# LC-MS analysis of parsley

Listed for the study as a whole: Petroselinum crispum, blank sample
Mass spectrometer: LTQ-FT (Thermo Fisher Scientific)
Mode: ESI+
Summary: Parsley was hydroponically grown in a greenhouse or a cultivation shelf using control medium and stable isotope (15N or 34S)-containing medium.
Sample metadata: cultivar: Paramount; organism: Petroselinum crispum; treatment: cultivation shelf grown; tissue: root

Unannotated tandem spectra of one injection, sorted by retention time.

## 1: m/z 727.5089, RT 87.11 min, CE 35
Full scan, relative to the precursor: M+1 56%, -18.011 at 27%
peak_mz = np.array([709.569, 599.424, 671.595, 699.587, 601.532, 583.516, 573.477, 585.510, 681.602, 581.495, 571.523, 543.566, 629.564, 557.532, 501.451, 653.594, 628.576, 615.522, 587.527, 545.520, 555.535, 445.392])
height = np.array([999, 679, 536, 368, 206, 160, 158, 150, 150, 138, 115, 110, 102, 94, 91, 89, 86, 85, 85, 82, 78, 77])

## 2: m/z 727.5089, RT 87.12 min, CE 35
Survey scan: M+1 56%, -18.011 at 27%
peak_mz = np.array([709.555, 599.442, 671.630, 699.599, 601.514, 710.584, 600.487, 583.537, 681.604, 573.509, 585.509, 629.502, 672.642, 700.636, 581.586, 671.014, 571.545, 543.470, 615.531, 445.442, 628.519, 457.403])
height = np.array([999, 661, 538, 319, 221, 213, 160, 159, 152, 151, 140, 122, 118, 118, 117, 108, 98, 97, 87, 87, 83, 81])

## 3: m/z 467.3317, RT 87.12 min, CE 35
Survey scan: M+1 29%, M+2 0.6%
peak_mz = np.array([369.290, 439.404, 449.427, 383.322, 341.314, 368.341, 355.294, 339.259, 382.286, 271.237, 325.237, 397.310, 257.126, 255.175, 243.189, 353.298, 327.296, 411.400, 425.392, 269.184, 283.215, 313.272])
height = np.array([999, 791, 757, 666, 488, 441, 380, 320, 304, 278, 257, 246, 204, 182, 179, 175, 167, 167, 165, 162, 154, 149])

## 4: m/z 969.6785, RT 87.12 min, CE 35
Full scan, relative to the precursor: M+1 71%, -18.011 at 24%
peak_mz = np.array([952.739, 842.686, 914.814, 942.820, 914.185, 953.879, 844.676, 843.675, 841.795, 924.732, 824.681, 915.734, 816.665, 828.676, 825.893, 934.700, 814.692, 943.804, 826.731, 896.832, 858.702, 942.145])
height = np.array([999, 517, 461, 367, 201, 189, 181, 154, 131, 124, 112, 110, 105, 96, 92, 92, 89, 87, 84, 78, 76, 76])

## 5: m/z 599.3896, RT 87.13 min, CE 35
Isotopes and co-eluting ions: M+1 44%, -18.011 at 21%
peak_mz = np.array([571.534, 581.481, 501.447, 500.376, 471.391, 473.439, 457.174, 543.332, 445.409, 487.404, 459.466, 472.386, 515.435, 572.578, 557.505, 486.550, 582.458, 483.415, 514.452, 455.487, 555.535, 569.512])
height = np.array([999, 810, 478, 389, 372, 356, 320, 265, 224, 204, 193, 184, 181, 179, 167, 166, 160, 148, 148, 144, 141, 140])

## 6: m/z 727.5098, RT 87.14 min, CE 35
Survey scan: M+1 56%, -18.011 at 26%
peak_mz = np.array([709.587, 599.470, 671.608, 699.623, 710.594, 601.559, 583.495, 600.581, 585.540, 573.524, 581.493, 681.582, 629.534, 700.655, 543.525, 587.490, 672.659, 615.525, 628.630, 571.562, 653.618, 555.552])
height = np.array([999, 612, 526, 348, 209, 207, 165, 162, 150, 145, 141, 133, 114, 114, 100, 97, 95, 94, 89, 84, 84, 81])

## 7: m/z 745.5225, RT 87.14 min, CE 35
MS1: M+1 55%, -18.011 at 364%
peak_mz = np.array([727.692, 617.502, 717.673, 709.686, 599.481, 699.692, 689.691, 601.579, 459.317, 619.587, 603.618, 688.595, 726.877, 671.622, 489.454, 457.513, 545.594, 571.475, 455.500, 587.529, 515.475, 575.539])
height = np.array([999, 319, 157, 153, 124, 123, 122, 122, 91, 90, 78, 76, 74, 69, 69, 67, 65, 64, 64, 57, 53, 51])

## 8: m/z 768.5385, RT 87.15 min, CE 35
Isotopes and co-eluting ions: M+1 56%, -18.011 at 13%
peak_mz = np.array([750.593, 640.554, 712.643, 740.638, 642.564, 669.584, 626.561, 726.624, 614.567, 722.706, 670.676, 727.669, 641.536, 639.877, 612.548, 656.533, 709.361, 624.561, 668.630, 622.517, 739.489, 542.425])
height = np.array([999, 915, 635, 616, 245, 188, 167, 156, 155, 139, 133, 125, 123, 122, 120, 119, 116, 115, 111, 98, 98, 94])

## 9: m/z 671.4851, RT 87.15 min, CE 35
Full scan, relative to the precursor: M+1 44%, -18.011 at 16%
peak_mz = np.array([643.645, 653.660, 573.526, 543.617, 545.684, 587.478, 572.470, 559.602, 529.471, 624.206, 544.450, 586.444, 558.641, 615.590, 571.369, 459.321, 625.220, 629.851, 515.489, 473.419, 557.436, 642.496])
height = np.array([999, 731, 617, 480, 407, 402, 399, 395, 390, 374, 300, 285, 260, 234, 231, 219, 211, 203, 190, 188, 186, 178])

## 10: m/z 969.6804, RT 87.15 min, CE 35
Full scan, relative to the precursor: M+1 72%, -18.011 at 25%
peak_mz = np.array([952.687, 914.784, 842.652, 942.766, 953.811, 844.644, 914.151, 843.627, 841.783, 924.746, 826.718, 824.686, 816.654, 896.756, 786.726, 828.647, 943.872, 915.840, 934.770, 814.649, 858.734, 872.706])
height = np.array([999, 547, 498, 345, 197, 157, 148, 146, 143, 133, 132, 131, 109, 96, 87, 86, 86, 85, 82, 80, 75, 70])

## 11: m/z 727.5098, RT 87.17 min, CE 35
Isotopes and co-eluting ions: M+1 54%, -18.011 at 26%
peak_mz = np.array([709.562, 599.495, 671.497, 699.656, 710.565, 601.518, 600.518, 585.501, 583.552, 573.534, 681.582, 571.545, 672.601, 581.572, 700.648, 699.016, 543.563, 628.572, 629.474, 615.566, 653.515, 611.571])
height = np.array([999, 599, 585, 311, 238, 232, 181, 149, 140, 139, 126, 121, 121, 113, 111, 108, 101, 100, 95, 93, 87, 87])

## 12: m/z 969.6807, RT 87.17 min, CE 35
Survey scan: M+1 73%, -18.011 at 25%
peak_mz = np.array([951.804, 913.689, 841.564, 941.910, 843.756, 827.766, 815.250, 857.490, 825.761, 941.265, 923.838, 823.700, 871.705, 757.756, 842.565, 703.625, 933.797, 701.433, 715.474, 815.961, 555.516, 697.568])
height = np.array([999, 639, 637, 492, 217, 197, 178, 166, 165, 160, 159, 138, 133, 125, 107, 106, 105, 95, 87, 85, 85, 83])
